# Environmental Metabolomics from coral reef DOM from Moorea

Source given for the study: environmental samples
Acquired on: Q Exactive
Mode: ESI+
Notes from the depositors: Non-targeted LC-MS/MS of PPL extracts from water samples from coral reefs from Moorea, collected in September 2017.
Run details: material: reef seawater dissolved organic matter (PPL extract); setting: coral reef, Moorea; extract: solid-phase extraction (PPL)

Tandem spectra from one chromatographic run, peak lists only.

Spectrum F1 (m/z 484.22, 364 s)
[283.1325:0.34] [297.1114:0.37] [311.1274:0.37] [325.1431:0.36] [329.1384:0.42] [339.1230:0.37] [343.1541:0.43] [353.1384:0.36] [357.1328:0.45] [371.1509:0.61] [389.1626:0.65] [399.1426:0.37] [403.1795:0.58] [417.1606:0.52] [431.1718:0.48] [435.1735:0.62] [449.1875:1.00] [467.2001:0.34]

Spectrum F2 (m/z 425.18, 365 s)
[199.1116:0.58] [227.1072:0.64] [241.1223:0.82] [255.1019:0.74] [269.1169:0.96] [273.1118:0.59] [283.1324:0.76] [287.1279:0.82] [301.1434:0.89] [311.1272:0.66] [315.1224:0.79] [329.1383:1.00] [347.1124:0.58] [347.1499:0.89] [375.1464:0.75] [389.1561:0.58] [393.1608:0.84] [408.1693:0.64]

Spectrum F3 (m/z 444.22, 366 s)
[243.1018:0.40] [261.1120:0.39] [271.0973:0.42] [289.1064:0.58] [303.1220:0.57] [317.1014:0.54] [317.1382:0.42] [331.1170:0.60] [331.1538:0.51] [335.1122:0.50] [349.1277:1.00] [359.1495:0.42] [363.1433:0.55] [377.1218:0.77] [377.1602:0.57] [381.1539:0.49] [395.1281:0.71] [409.1425:0.91]

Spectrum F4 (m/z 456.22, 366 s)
[287.1277:0.49] [301.1074:0.62] [315.1222:0.68] [329.1385:0.51] [333.1331:0.53] [343.1176:0.61] [343.1541:0.72] [361.1281:1.00] [361.1657:0.54] [375.1437:0.62] [379.1354:0.57] [389.1222:0.65] [389.1606:0.77] [403.1801:0.63] [407.1264:0.90] [421.1397:0.94] [421.1887:0.62] [439.1511:0.64]

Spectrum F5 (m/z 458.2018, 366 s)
[243.1017:0.43] [271.0962:0.45] [285.1120:0.56] [299.1272:0.46] [303.1224:0.55] [313.1066:0.56] [317.1382:0.64] [331.1175:0.68] [345.1333:0.85] [349.1286:0.47] [363.1440:0.88] [373.1256:0.46] [391.1373:0.85] [395.1743:0.43] [405.1485:0.54] [409.1488:0.90] [423.1642:1.00] [441.1780:0.48]

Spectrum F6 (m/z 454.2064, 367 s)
[281.1178:0.30] [285.1127:0.29] [295.1326:0.33] [299.1276:0.33] [313.1431:0.38] [327.1227:0.31] [331.1538:0.28] [341.1391:0.51] [345.1338:0.31] [359.1496:0.51] [369.1332:0.32] [373.1652:0.57] [387.1441:0.59] [391.1813:0.43] [401.1569:0.45] [405.1581:0.54] [419.1724:1.00] [437.1862:0.53]

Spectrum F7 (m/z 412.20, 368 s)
[215.1074:0.22] [257.1175:0.29] [271.1325:0.35] [275.1277:0.23] [289.1430:0.30] [299.1275:0.47] [303.1222:0.24] [303.1591:0.24] [317.1384:0.59] [331.1538:0.51] [335.1489:0.30] [345.1332:0.48] [349.1647:0.44] [359.1489:0.45] [363.1443:0.53] [377.1595:1.00] [380.1295:0.26] [395.1721:0.73]

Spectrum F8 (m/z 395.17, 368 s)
[201.0910:0.36] [215.1070:0.37] [229.1230:0.48] [253.1232:0.35] [257.1165:0.56] [271.1327:0.54] [285.1122:0.40] [285.1482:0.39] [299.1275:0.59] [303.1231:0.42] [317.1388:0.69] [331.1549:0.45] [335.1503:0.39] [345.1339:0.52] [349.1654:0.36] [363.1485:0.63] [377.1602:0.57] [395.1709:1.00]

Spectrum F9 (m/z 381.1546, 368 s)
[171.1168:0.29] [201.0907:0.29] [215.1071:0.43] [229.1218:0.38] [243.1013:0.44] [243.1375:0.30] [257.1173:0.40] [261.1129:0.31] [271.1331:0.30] [275.1282:0.29] [285.1124:0.36] [285.1489:0.39] [303.1224:0.54] [317.1396:0.33] [331.1181:0.38] [349.1329:0.58] [363.1401:0.41] [381.1533:1.00]

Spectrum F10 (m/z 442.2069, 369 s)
[269.1171:0.37] [273.1121:0.39] [287.1276:0.42] [301.1066:0.38] [301.1430:0.47] [315.1223:0.59] [329.1385:0.68] [347.1117:0.46] [347.1494:0.80] [357.1335:0.42] [361.1649:0.58] [375.1444:0.71] [379.1763:0.41] [389.1594:0.56] [393.1158:0.38] [393.1551:0.68] [407.1736:1.00] [425.1896:0.44]

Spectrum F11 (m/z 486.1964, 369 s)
[299.1277:0.55] [303.1225:0.52] [313.1068:0.56] [313.1434:0.57] [331.1172:0.65] [345.1332:0.61] [359.1145:0.56] [359.1485:0.60] [373.1243:0.68] [373.1681:0.74] [391.1352:0.96] [409.1428:0.52] [419.1253:0.82] [419.1733:0.51] [433.1940:0.65] [437.1360:0.80] [451.1520:1.00] [469.1633:0.53]

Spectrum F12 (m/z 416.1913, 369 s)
[201.0912:0.42] [215.1072:0.43] [243.1021:0.47] [261.1122:0.61] [275.1278:0.52] [289.1069:0.68] [293.1383:0.41] [303.1223:0.79] [307.1172:0.56] [321.1330:0.81] [331.1172:0.49] [335.1487:0.50] [339.1440:0.51] [349.1284:0.91] [353.1598:0.55] [367.1390:0.97] [381.1537:1.00] [399.1655:0.45]

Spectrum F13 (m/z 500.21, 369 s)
[267.1019:0.45] [285.1120:0.42] [299.1274:0.56] [313.1065:0.48] [327.1227:0.59] [341.1388:0.50] [345.1330:0.55] [355.1176:0.51] [359.1496:0.56] [373.1268:0.60] [387.1443:0.76] [391.1370:0.48] [405.1548:0.76] [423.1691:0.42] [433.1469:0.97] [447.1565:0.42] [451.1646:0.72] [465.1746:1.00]

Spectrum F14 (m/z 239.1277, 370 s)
[85.0285:0.90] [95.0855:0.47] [97.0648:0.35] [107.0855:0.58] [119.0856:0.28] [121.0648:0.30] [125.0961:1.00] [133.1011:0.28] [137.0961:0.95] [139.0752:0.38] [151.0754:0.27] [161.0960:0.66] [163.0755:0.46] [179.0703:0.52] [179.1065:0.88] [193.1221:0.30] [221.1173:0.80] [239.1271:0.72]

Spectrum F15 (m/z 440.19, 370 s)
[241.1222:0.36] [257.1170:0.36] [285.1122:0.42] [299.1274:0.55] [313.1066:0.36] [317.1388:0.38] [327.1225:0.57] [345.1332:0.78] [359.1489:0.53] [363.1443:0.39] [373.1281:0.63] [377.1599:0.70] [387.1385:0.38] [391.1373:0.73] [405.1490:1.00] [405.1928:0.44] [408.1686:0.54] [423.1617:0.91]

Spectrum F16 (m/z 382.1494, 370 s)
[136.0756:0.11] [204.1017:0.05] [246.1124:0.08] [262.1071:0.20] [264.0867:0.07] [274.1073:0.08] [276.0868:0.05] [287.1276:0.05] [290.1024:0.06] [296.1125:0.11] [318.0973:0.22] [319.1539:0.05] [322.1287:0.05] [333.1335:0.05] [347.1488:0.10] [350.1235:1.00] [365.1596:0.10] [382.1475:0.22]

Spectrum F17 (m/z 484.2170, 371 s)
[269.1174:0.40] [283.1328:0.41] [311.1269:0.51] [315.1227:0.40] [325.1430:0.42] [329.1384:0.41] [343.1541:0.52] [357.1329:0.47] [371.1493:0.70] [389.1216:0.40] [389.1641:0.75] [399.1408:0.43] [403.1816:0.42] [417.1581:0.61] [431.1667:0.54] [435.1762:0.53] [449.1844:1.00] [467.2018:0.46]

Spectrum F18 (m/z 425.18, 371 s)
[199.1120:0.60] [213.0918:0.60] [227.1073:0.58] [241.1230:0.63] [255.1024:0.59] [269.1170:0.71] [273.1126:0.65] [283.1322:0.57] [287.1278:0.80] [301.1436:0.67] [315.1227:0.63] [329.1384:1.00] [333.1358:0.60] [347.1494:0.81] [375.1472:0.64] [393.1613:0.73] [407.1737:0.62] [407.2211:0.94]

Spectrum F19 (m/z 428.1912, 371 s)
[227.1069:0.35] [245.1173:0.37] [273.1123:0.42] [287.1278:0.45] [301.1068:0.42] [305.1381:0.34] [308.1490:0.33] [315.1223:0.60] [319.1174:0.40] [333.1332:0.78] [347.1491:0.41] [351.1440:0.51] [361.1281:0.62] [365.1595:0.52] [375.1429:0.45] [379.1382:0.70] [393.1538:1.00] [411.1647:0.55]

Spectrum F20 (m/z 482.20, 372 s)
[295.1323:0.49] [309.1115:0.46] [327.1230:0.50] [341.1384:0.56] [359.1488:0.54] [369.1290:0.56] [369.1709:0.52] [387.1408:0.80] [401.1568:0.55] [405.1536:0.55] [415.1307:0.59] [419.1703:0.55] [429.1439:0.57] [433.1457:0.80] [447.1571:1.00] [447.2088:0.47] [447.3455:0.44] [465.1724:0.78]

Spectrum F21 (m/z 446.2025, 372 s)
[231.1015:0.51] [245.1173:0.41] [273.1122:0.59] [277.1070:0.40] [291.1224:0.60] [301.1068:0.60] [305.1376:0.48] [319.1174:0.69] [333.1329:0.78] [337.1277:0.55] [351.1443:0.88] [361.1272:0.52] [365.1227:0.42] [369.1560:0.43] [379.1391:1.00] [393.1516:0.47] [397.1503:0.73] [411.1687:0.71]

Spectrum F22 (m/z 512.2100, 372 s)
[253.1237:0.51] [297.1114:0.67] [311.1273:0.60] [325.1443:0.45] [339.1225:0.58] [343.1179:0.50] [353.1385:0.46] [357.1330:0.49] [367.1177:0.47] [385.1267:0.54] [399.1391:0.62] [417.1550:0.80] [435.1655:0.46] [445.1458:0.90] [459.1604:0.45] [463.1584:0.72] [477.1714:1.00] [495.1800:0.50]

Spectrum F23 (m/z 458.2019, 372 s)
[243.1016:0.45] [257.1180:0.40] [271.1326:0.40] [285.1119:0.54] [303.1225:0.67] [313.1067:0.42] [317.1384:0.50] [331.1169:0.58] [345.1332:0.77] [349.1283:0.52] [363.1438:0.76] [373.1256:0.50] [377.1617:0.43] [391.1372:0.94] [395.1729:0.44] [405.1479:0.53] [409.1496:1.00] [423.1642:0.98]

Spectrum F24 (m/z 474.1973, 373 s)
[231.1014:0.51] [273.1122:0.56] [287.0911:0.55] [301.1067:0.70] [315.1224:0.55] [319.1175:0.75] [329.1015:0.55] [333.1336:0.51] [347.1126:0.79] [347.1496:0.52] [361.1277:0.84] [365.1233:0.66] [379.1369:1.00] [389.1644:0.51] [393.1547:0.53] [407.1277:0.89] [425.1397:0.71] [439.1527:0.90]

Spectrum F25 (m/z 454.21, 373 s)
[253.1225:0.25] [281.1168:0.30] [299.1273:0.35] [313.1063:0.25] [313.1433:0.48] [327.1228:0.28] [331.1542:0.27] [341.1385:0.52] [345.1338:0.26] [359.1490:0.58] [373.1646:0.38] [377.1608:0.28] [387.1448:0.51] [391.1813:0.30] [401.1577:0.36] [405.1574:0.59] [419.1707:1.00] [437.1847:0.60]

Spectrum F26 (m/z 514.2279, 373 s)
[297.1117:0.52] [313.1065:0.64] [313.1439:0.69] [315.1229:0.49] [341.1380:0.50] [355.1543:0.55] [359.1498:0.51] [369.1337:0.57] [373.1273:0.53] [373.1696:0.51] [387.1448:0.66] [401.1617:0.77] [419.1215:0.51] [419.1801:0.55] [429.1521:0.55] [447.1748:0.77] [465.1892:0.49] [479.1998:1.00]

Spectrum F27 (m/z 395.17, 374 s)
[201.0911:0.34] [211.1119:0.37] [215.1072:0.36] [229.1229:0.40] [243.1010:0.36] [257.1171:0.53] [271.1330:0.55] [285.1121:0.40] [289.1438:0.35] [299.1275:0.60] [317.1389:0.65] [331.1538:0.37] [335.1513:0.35] [345.1338:0.51] [359.1486:0.33] [363.1451:0.52] [377.1587:0.53] [395.1705:1.00]

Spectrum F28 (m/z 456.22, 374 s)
[301.1432:0.50] [315.1224:0.62] [329.1386:0.55] [333.1333:0.52] [343.1172:0.64] [343.1543:0.75] [361.1277:1.00] [361.1662:0.66] [375.1424:0.51] [375.1849:0.48] [379.1352:0.54] [389.1218:0.65] [389.1605:0.78] [393.1506:0.51] [403.1801:0.64] [407.1266:0.82] [421.1376:0.92] [421.1878:0.78]

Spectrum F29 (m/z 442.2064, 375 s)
[269.1172:0.44] [287.1276:0.51] [297.1115:0.36] [301.1429:0.51] [311.1270:0.36] [315.1223:0.54] [329.1382:0.80] [333.1335:0.48] [347.1118:0.42] [347.1495:0.74] [357.1333:0.42] [361.1667:0.53] [365.1616:0.41] [375.1447:0.75] [389.1589:0.47] [393.1591:0.70] [407.1732:1.00] [425.1871:0.52]

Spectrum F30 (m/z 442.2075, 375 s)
[241.1226:0.42] [269.1170:0.50] [287.1277:0.54] [301.1432:0.60] [315.1223:0.58] [329.1384:0.87] [333.1333:0.51] [347.1119:0.41] [347.1493:0.82] [357.1331:0.47] [361.1648:0.64] [365.1620:0.42] [375.1441:0.81] [379.1799:0.44] [389.1591:0.60] [393.1158:0.41] [393.1545:0.82] [407.1735:1.00]

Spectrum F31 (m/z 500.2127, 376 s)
[285.1116:0.41] [299.1275:0.51] [313.1064:0.41] [327.1227:0.56] [331.1172:0.43] [345.1341:0.47] [355.1179:0.56] [359.1496:0.60] [373.1281:0.49] [387.1424:0.82] [391.1363:0.43] [405.1550:0.69] [415.1311:0.50] [423.1684:0.40] [433.1483:0.84] [451.1633:0.76] [465.1731:1.00] [483.1891:0.40]

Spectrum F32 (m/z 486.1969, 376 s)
[285.1124:0.51] [313.1065:0.51] [313.1433:0.59] [331.1183:0.70] [341.1396:0.55] [345.1336:0.67] [359.1120:0.68] [373.1274:0.73] [373.1657:0.66] [391.1355:1.00] [391.1841:0.60] [401.1642:0.54] [405.1534:0.55] [419.1317:0.74] [419.1717:0.71] [437.1386:0.87] [451.1457:0.72] [451.2002:0.59]

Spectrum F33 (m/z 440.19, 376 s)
[257.1181:0.35] [285.1121:0.46] [299.1277:0.56] [313.1068:0.42] [317.1383:0.35] [327.1227:0.48] [327.1591:0.40] [331.1175:0.36] [345.1336:0.72] [359.1497:0.44] [363.1447:0.48] [373.1253:0.48] [377.1601:0.49] [391.1367:0.78] [405.1535:1.00] [405.1928:0.52] [408.1693:0.41] [423.1617:0.73]

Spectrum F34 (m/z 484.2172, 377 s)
[283.1327:0.47] [311.1274:0.55] [315.1229:0.45] [329.1390:0.52] [339.1230:0.57] [343.1177:0.45] [343.1543:0.70] [357.1333:0.76] [371.1494:0.92] [389.1619:0.87] [399.1431:0.51] [403.1808:0.60] [417.1564:0.95] [431.1671:0.56] [435.1709:0.88] [447.3474:0.47] [449.1877:1.00] [467.2030:0.49]

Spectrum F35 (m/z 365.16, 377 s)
[157.1012:0.36] [171.1171:0.31] [199.1114:0.40] [213.1270:0.33] [227.1071:0.43] [241.1228:0.36] [245.1167:0.41] [259.1326:0.42] [269.1177:0.43] [273.1138:0.32] [287.1282:0.48] [301.1439:0.35] [305.1395:0.44] [319.1542:0.44] [333.1370:0.40] [347.1493:0.50] [347.1864:0.37] [365.1597:1.00]

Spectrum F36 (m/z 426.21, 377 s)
[285.1487:0.37] [303.1225:0.34] [313.1434:0.54] [317.1385:0.37] [331.1170:0.54] [331.1545:0.52] [345.1705:0.55] [349.1282:0.40] [359.1119:0.35] [359.1495:0.67] [363.1437:0.52] [373.1650:0.55] [377.1224:0.49] [377.1614:0.54] [391.1370:0.64] [391.1762:1.00] [409.1478:0.59] [409.1960:0.64]

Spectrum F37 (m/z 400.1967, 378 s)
[245.1172:0.34] [259.1339:0.41] [273.1134:0.37] [277.1449:0.30] [287.1292:0.56] [291.1237:0.43] [294.1116:0.31] [305.1394:0.66] [315.1239:0.32] [319.1555:0.49] [323.1138:0.28] [323.1504:0.36] [333.1346:0.70] [337.1661:0.48] [347.1505:0.46] [351.1459:0.70] [365.1616:1.00] [383.1723:0.51]

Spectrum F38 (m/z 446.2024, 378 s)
[231.1018:0.43] [259.0963:0.51] [273.1120:0.58] [287.1226:0.38] [291.1226:0.54] [301.1070:0.41] [305.1378:0.42] [319.1175:0.70] [333.1334:0.66] [337.1282:0.44] [347.1125:0.40] [351.1441:0.79] [361.1270:0.42] [365.1222:0.43] [379.1385:1.00] [393.1519:0.46] [397.1508:0.86] [411.1661:0.58]

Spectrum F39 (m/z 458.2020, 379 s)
[243.1016:0.46] [257.1179:0.43] [271.0967:0.43] [285.1122:0.60] [289.1075:0.47] [299.1275:0.44] [303.1226:0.69] [313.1069:0.46] [317.1387:0.61] [331.1176:0.64] [345.1336:0.78] [349.1285:0.52] [363.1441:0.95] [373.1259:0.51] [377.1619:0.45] [391.1372:0.94] [409.1483:0.89] [423.1634:1.00]

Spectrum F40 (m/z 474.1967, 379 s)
[255.1028:0.54] [259.0971:0.62] [301.1072:0.54] [315.1223:0.55] [319.1171:0.64] [329.1018:0.63] [329.1383:0.52] [347.1123:0.87] [347.1497:0.53] [361.1278:0.78] [361.1655:0.65] [365.1208:0.57] [379.1372:1.00] [393.1571:0.54] [407.1248:0.77] [407.1713:0.69] [425.1400:0.88] [439.1526:0.69]

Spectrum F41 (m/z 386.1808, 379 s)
[124.0757:0.39] [231.1017:0.40] [245.1173:0.50] [259.0964:0.41] [263.1278:0.57] [273.1120:0.47] [277.1069:0.43] [291.1224:0.80] [305.1377:0.50] [309.1327:0.45] [319.1171:0.67] [319.1542:0.45] [323.1488:0.50] [333.1330:0.35] [337.1277:0.92] [351.1437:1.00] [351.1813:0.37] [369.1540:0.64]

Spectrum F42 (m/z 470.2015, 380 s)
[269.1175:0.45] [283.1322:0.44] [287.1279:0.40] [297.1120:0.39] [315.1221:0.52] [329.1383:0.59] [343.1175:0.51] [347.1493:0.39] [357.1328:0.57] [361.1289:0.42] [375.1442:0.78] [385.1227:0.41] [389.1619:0.56] [403.1360:0.92] [417.1456:0.48] [421.1473:0.94] [435.1603:1.00] [453.1725:0.52]

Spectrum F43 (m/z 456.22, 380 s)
[301.1063:0.75] [315.1223:0.72] [315.1585:0.59] [329.1382:0.67] [343.1173:0.72] [343.1543:0.94] [361.1278:0.91] [361.1656:0.71] [371.1489:0.57] [375.1422:0.56] [379.1348:0.58] [389.1220:0.79] [389.1602:0.74] [393.1505:0.63] [403.1781:0.69] [407.1263:1.00] [421.1471:1.00] [421.1873:0.92]

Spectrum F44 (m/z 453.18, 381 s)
[227.1069:0.21] [241.1221:0.25] [253.1234:0.19] [255.1016:0.24] [269.1174:0.31] [287.1274:0.20] [297.1118:0.27] [311.1268:0.21] [315.1227:0.24] [329.1391:0.24] [343.1176:0.23] [357.1325:0.28] [357.1673:0.19] [375.1409:0.28] [421.1481:0.31] [435.1583:0.20] [447.3457:0.20] [453.1772:1.00]

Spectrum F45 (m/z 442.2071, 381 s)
[241.1229:0.40] [269.1172:0.39] [273.1124:0.40] [287.1279:0.57] [301.1431:0.58] [315.1227:0.68] [329.1384:0.79] [333.1334:0.49] [347.1122:0.41] [347.1495:0.80] [357.1334:0.58] [361.1654:0.48] [365.1600:0.47] [375.1442:0.87] [389.1590:0.57] [393.1589:0.82] [407.1732:1.00] [425.1876:0.63]

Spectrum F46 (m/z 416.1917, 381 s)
[243.1017:0.43] [261.1123:0.57] [271.0967:0.42] [275.1279:0.40] [279.1230:0.44] [289.1069:0.60] [293.1382:0.42] [303.1226:0.67] [307.1172:0.61] [321.1334:0.95] [331.1175:0.40] [335.1494:0.51] [339.1444:0.52] [349.1284:0.85] [353.1596:0.52] [367.1385:1.00] [381.1533:0.88] [399.1669:0.46]

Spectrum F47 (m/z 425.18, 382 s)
[164.0705:0.65] [199.1122:0.57] [215.1072:0.56] [227.1071:0.76] [241.1226:0.77] [269.1169:0.87] [283.1321:0.61] [287.1275:0.84] [297.1115:0.57] [301.1431:0.80] [315.1224:0.86] [329.1384:1.00] [333.1339:0.61] [347.1497:0.85] [375.1439:0.82] [393.1609:0.58] [407.1718:0.58] [425.1852:1.00]

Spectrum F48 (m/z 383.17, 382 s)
[185.0959:0.56] [189.0909:0.54] [199.1116:0.59] [203.1069:0.53] [217.0864:0.56] [217.1219:0.54] [227.1071:0.69] [231.1016:0.64] [245.1173:0.78] [259.1326:0.72] [273.1122:0.76] [287.1275:1.00] [305.1380:0.87] [333.1327:0.73] [351.1459:0.58] [365.1597:0.52] [366.1610:0.51] [383.1720:0.83]

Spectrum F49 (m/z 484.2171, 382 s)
[283.1322:0.37] [311.1268:0.42] [315.1226:0.41] [325.1426:0.38] [329.1383:0.54] [339.1220:0.39] [343.1540:0.56] [357.1328:0.52] [371.1489:0.65] [389.1641:0.69] [399.1407:0.39] [403.1791:0.48] [407.1746:0.35] [417.1556:0.70] [431.1656:0.53] [435.1707:0.72] [449.1844:1.00] [467.1991:0.44]

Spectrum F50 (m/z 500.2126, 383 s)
[285.1120:0.48] [299.1273:0.54] [313.1064:0.51] [327.1224:0.71] [345.1337:0.70] [355.1175:0.53] [359.1489:0.50] [373.1266:0.71] [377.1627:0.48] [387.1418:0.74] [391.1375:0.59] [405.1546:0.90] [419.1734:0.55] [433.1451:1.00] [437.1867:0.45] [447.1537:0.46] [451.1604:0.84] [465.1758:0.97]

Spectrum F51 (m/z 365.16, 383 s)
[157.1011:0.30] [199.1117:0.38] [203.1065:0.35] [213.0916:0.33] [227.1066:0.41] [241.1222:0.41] [245.1163:0.34] [259.1329:0.43] [269.1171:0.36] [273.1132:0.29] [287.1279:0.58] [301.1432:0.37] [305.1390:0.36] [315.1227:0.31] [319.1539:0.29] [333.1363:0.41] [347.1495:0.43] [365.1599:1.00]

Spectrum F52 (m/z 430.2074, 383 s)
[257.1174:0.45] [275.1278:0.49] [285.1119:0.42] [289.1070:0.42] [289.1431:0.42] [303.1223:0.54] [317.1384:0.70] [321.1331:0.41] [335.1119:0.51] [335.1487:0.70] [345.1333:0.45] [349.1274:0.48] [349.1650:0.40] [363.1436:1.00] [377.1595:0.49] [381.1169:0.41] [381.1545:0.68] [395.1734:0.68]

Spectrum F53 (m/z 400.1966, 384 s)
[227.1071:0.26] [231.1021:0.29] [245.1171:0.37] [259.1331:0.36] [273.1119:0.37] [277.1432:0.27] [287.1276:0.52] [291.1224:0.33] [305.1380:0.67] [315.1218:0.27] [319.1541:0.46] [323.1487:0.36] [333.1333:0.60] [337.1646:0.39] [347.1489:0.41] [351.1443:0.71] [365.1595:1.00] [383.1731:0.49]

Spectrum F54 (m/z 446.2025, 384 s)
[231.1013:0.46] [245.1180:0.49] [259.0978:0.44] [273.1120:0.68] [291.1224:0.53] [301.1067:0.52] [305.1015:0.46] [305.1378:0.43] [319.1172:0.76] [333.1332:0.79] [337.1281:0.62] [347.1117:0.49] [351.1440:1.00] [361.1273:0.54] [365.1223:0.49] [379.1384:0.78] [397.1512:0.83] [411.1657:0.71]

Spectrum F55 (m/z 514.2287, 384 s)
[299.1280:0.45] [313.1436:0.48] [323.1292:0.43] [327.1229:0.47] [341.1388:0.55] [355.1558:0.52] [359.1095:0.43] [369.1327:0.58] [387.1462:0.68] [401.1604:0.90] [419.1745:0.74] [429.1505:0.57] [433.1411:0.49] [447.1725:1.00] [447.3461:0.47] [461.1777:0.58] [465.1859:0.56] [479.1939:0.47]

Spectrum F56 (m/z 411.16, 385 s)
[127.0390:0.44] [145.0495:0.55] [213.0915:0.38] [221.0943:0.52] [227.1069:0.44] [231.1014:0.41] [235.1098:0.62] [245.1171:0.42] [253.1188:0.87] [255.1015:0.45] [273.1123:0.50] [287.1281:0.48] [301.1067:0.43] [315.1219:0.50] [333.1335:0.66] [361.1262:0.44] [379.1385:0.51] [411.1620:1.00]

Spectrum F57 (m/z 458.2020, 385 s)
[215.1063:0.41] [243.1019:0.43] [285.1119:0.61] [289.1069:0.40] [299.1275:0.44] [303.1221:0.58] [313.1065:0.52] [317.1383:0.64] [331.1174:0.66] [345.1330:0.82] [349.1282:0.55] [363.1439:1.00] [377.1616:0.47] [381.1553:0.49] [391.1364:0.91] [405.1494:0.40] [409.1485:0.98] [423.1630:0.80]

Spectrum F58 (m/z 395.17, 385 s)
[211.1120:0.47] [215.1066:0.48] [229.1222:0.54] [243.1380:0.44] [257.1169:0.64] [271.1330:0.63] [275.1284:0.44] [285.1124:0.43] [289.1434:0.44] [299.1276:0.60] [303.1227:0.44] [317.1385:0.79] [331.1542:0.53] [345.1343:0.60] [359.1490:0.44] [363.1479:0.70] [377.1597:0.52] [395.1696:1.00]

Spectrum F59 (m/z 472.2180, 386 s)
[285.1122:0.52] [299.1274:0.66] [313.1433:0.47] [317.1385:0.60] [327.1225:0.59] [331.1175:0.48] [331.1541:0.52] [345.1336:0.78] [359.1492:0.78] [363.1440:0.50] [377.1212:0.55] [377.1600:1.00] [387.1427:0.67] [391.1353:0.45] [405.1575:1.00] [419.1698:0.64] [423.1721:0.91] [437.1851:0.86]

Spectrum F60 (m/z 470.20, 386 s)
[269.1172:0.43] [283.1330:0.46] [297.1120:0.54] [311.1273:0.42] [315.1224:0.49] [329.1387:0.60] [343.1177:0.60] [343.1548:0.44] [357.1333:0.66] [361.1284:0.56] [375.1442:0.88] [385.1226:0.42] [393.1555:0.43] [403.1345:0.89] [407.1706:0.46] [421.1462:0.83] [435.1606:1.00] [453.1752:0.44]

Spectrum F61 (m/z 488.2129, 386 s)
[255.1018:0.53] [269.1165:0.60] [273.1119:0.52] [297.1119:0.51] [301.1073:0.51] [315.1224:0.57] [333.1334:0.69] [343.1175:0.70] [361.1284:1.00] [375.1432:0.68] [379.1368:0.59] [389.1223:0.57] [393.1561:1.00] [403.1363:0.63] [421.1464:0.88] [435.1567:0.55] [439.1610:0.75] [453.1772:0.75]

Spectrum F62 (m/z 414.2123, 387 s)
[273.1125:0.49] [287.1279:0.54] [291.1227:0.51] [301.1429:0.87] [319.1173:0.73] [319.1539:0.75] [333.1695:0.51] [337.1279:0.63] [347.1121:0.51] [347.1496:0.83] [351.1440:0.54] [361.1651:0.59] [365.1228:0.79] [365.1599:0.74] [379.1372:0.69] [379.1757:1.00] [397.1402:0.58] [397.1946:0.56]

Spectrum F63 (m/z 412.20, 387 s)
[229.1221:0.27] [257.1180:0.33] [271.1328:0.40] [275.1276:0.26] [289.1432:0.33] [299.1276:0.41] [303.1225:0.29] [303.1591:0.27] [317.1385:0.70] [327.1218:0.25] [331.1537:0.47] [335.1494:0.41] [345.1335:0.63] [349.1650:0.39] [359.1489:0.40] [363.1443:0.63] [377.1594:1.00] [395.1721:0.81]

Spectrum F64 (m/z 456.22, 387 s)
[301.1069:0.72] [315.1226:0.66] [315.1588:0.59] [329.1012:0.57] [329.1381:0.64] [343.1168:0.60] [343.1542:0.90] [361.1272:0.93] [361.1653:0.76] [371.1490:0.56] [389.1216:0.74] [389.1602:0.81] [393.1498:0.73] [403.1764:0.75] [407.1250:0.92] [407.1717:0.68] [421.1461:0.78] [421.1861:1.00]

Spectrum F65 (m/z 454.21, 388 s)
[253.1228:0.39] [285.1118:0.39] [299.1269:0.49] [313.1427:0.43] [317.1386:0.37] [327.1221:0.49] [331.1538:0.43] [341.1379:0.63] [345.1332:0.38] [359.1492:0.81] [373.1645:0.64] [377.1642:0.39] [387.1437:0.71] [391.1789:0.55] [401.1544:0.48] [405.1575:0.73] [419.1701:1.00] [437.1828:0.72]

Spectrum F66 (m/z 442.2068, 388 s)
[231.1015:0.43] [269.1172:0.39] [287.1279:0.48] [301.1068:0.37] [301.1429:0.44] [315.1223:0.46] [329.1380:0.55] [347.1116:0.39] [347.1493:0.69] [357.1332:0.36] [361.1654:0.42] [375.1440:0.85] [379.1374:0.38] [379.1758:0.48] [389.1590:0.43] [393.1577:0.73] [407.1720:1.00] [425.1890:0.40]

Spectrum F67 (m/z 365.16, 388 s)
[171.1169:0.38] [199.1118:0.36] [227.1069:0.41] [231.1014:0.32] [241.1224:0.42] [245.1167:0.40] [259.1328:0.34] [269.1176:0.34] [273.1127:0.35] [287.1280:0.61] [301.1436:0.34] [305.1389:0.41] [315.1230:0.33] [319.1539:0.32] [333.1360:0.45] [347.1490:0.48] [347.1862:0.36] [365.1597:1.00]

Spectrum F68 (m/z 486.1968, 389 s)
[285.1122:0.65] [299.1271:0.68] [313.1065:0.63] [313.1435:0.64] [331.1176:0.58] [341.1383:0.60] [355.1542:0.57] [359.1109:0.63] [359.1477:0.56] [373.1677:0.67] [391.1340:0.85] [391.1834:0.62] [401.1625:0.57] [419.1234:0.89] [419.1831:0.59] [433.1906:0.56] [437.1350:1.00] [451.1469:0.69]

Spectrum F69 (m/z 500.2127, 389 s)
[285.1132:0.50] [299.1273:0.53] [313.1064:0.42] [327.1228:0.66] [345.1337:0.51] [355.1181:0.43] [355.1528:0.43] [359.1494:0.51] [373.1260:0.62] [377.1591:0.43] [387.1409:0.73] [391.1357:0.44] [405.1544:0.78] [415.1291:0.48] [419.1739:0.48] [433.1467:1.00] [451.1587:0.66] [465.1721:0.91]

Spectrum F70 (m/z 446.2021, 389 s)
[231.1012:0.48] [245.1174:0.45] [259.0962:0.51] [273.1123:0.63] [291.1224:0.65] [301.1066:0.51] [305.1380:0.49] [319.1172:0.84] [333.1334:0.74] [337.1278:0.60] [347.1124:0.50] [351.1441:0.91] [361.1281:0.60] [379.1389:1.00] [393.1501:0.44] [397.1486:0.88] [411.1655:0.57] [428.1742:0.94]

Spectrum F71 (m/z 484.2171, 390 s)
[269.1171:0.46] [283.1322:0.55] [297.1120:0.37] [311.1273:0.52] [329.1382:0.52] [339.1233:0.35] [343.1542:0.56] [357.1329:0.57] [371.1491:0.72] [375.1447:0.38] [389.1624:0.84] [399.1430:0.39] [417.1550:0.82] [421.1936:0.35] [431.1632:0.48] [435.1688:0.85] [449.1829:1.00] [467.1969:0.50]

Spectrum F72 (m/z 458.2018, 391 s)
[243.1013:0.42] [257.1173:0.39] [275.1275:0.38] [285.1123:0.59] [303.1224:0.55] [313.1067:0.39] [317.1386:0.54] [331.1171:0.74] [331.1545:0.43] [345.1332:0.74] [349.1281:0.65] [363.1441:0.97] [377.1624:0.44] [381.1547:0.46] [391.1366:1.00] [405.1484:0.42] [409.1459:0.76] [423.1616:0.76]

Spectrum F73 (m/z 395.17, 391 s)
[215.1066:0.43] [229.1223:0.49] [243.1010:0.39] [243.1378:0.41] [257.1169:0.61] [271.1329:0.59] [285.1119:0.45] [289.1434:0.43] [299.1274:0.52] [303.1233:0.46] [317.1389:0.79] [331.1550:0.43] [335.1505:0.43] [345.1335:0.48] [359.1489:0.43] [363.1447:0.52] [377.1603:0.44] [395.1703:1.00]

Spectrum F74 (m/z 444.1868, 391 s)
[271.0969:0.10] [289.1069:0.12] [303.1223:0.11] [317.1019:0.12] [317.1385:0.10] [331.1173:0.11] [331.1541:0.12] [335.1128:0.10] [349.1278:0.15] [349.1651:0.10] [359.1493:0.09] [367.1383:0.10] [377.1221:0.13] [377.1604:0.11] [395.1277:0.16] [409.1410:0.14] [426.1780:1.00] [444.1873:0.19]
